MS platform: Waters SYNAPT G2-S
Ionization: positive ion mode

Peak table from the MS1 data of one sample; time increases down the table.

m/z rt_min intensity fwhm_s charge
788.626 12.93 4.3e2 11 -
783.726 12.93 4.2e2 11 -
469.327 12.93 4.1e2 10 -
771.609 12.93 4.1e2 13 -
661.495 12.93 3.7e2 17 -
896.769 12.93 3.6e2 18 -
835.605 12.93 3.6e2 14 -
897.718 12.93 3.6e2 11 -
754.691 12.93 3.4e2 14 -
908.702 12.95 2.7e3 11 -
803.650 12.95 1.1e3 35 1
855.682 12.95 8.0e2 24 1
844.685 12.95 8.0e2 12 -
830.678 12.95 7.3e2 8 -
817.580 12.95 5.8e2 17 -
797.626 12.95 5.5e2 13 -
929.632 12.95 5.4e2 10 1
792.538 12.95 4.7e2 10 -
809.611 12.95 4.6e2 12 -
694.547 12.95 4.6e2 51 -
842.594 12.95 4.3e2 18 -
785.578 12.95 4.2e2 13 -
133.064 12.95 3.9e2 90 -
853.669 12.95 3.8e2 10 -
173.079 12.95 3.5e2 22 -
717.506 12.95 3.5e2 6 -
489.214 12.95 3.3e2 9 -
882.690 12.97 1.3e3 13 1
782.604 12.97 6.2e2 32 1
489.287 12.97 5.5e2 21 -
921.740 12.97 4.7e2 15 -
694.634 12.97 4.4e2 9 -
745.548 12.97 3.7e2 13 -
915.525 12.97 3.4e2 12 -
703.537 12.97 3.4e2 16 -
773.570 12.97 3.4e2 10 -
820.563 12.97 3.4e2 10 -
870.703 12.98 7.3e2 13 1
832.695 12.98 7.1e2 4 -
719.530 12.98 5.0e2 5 -
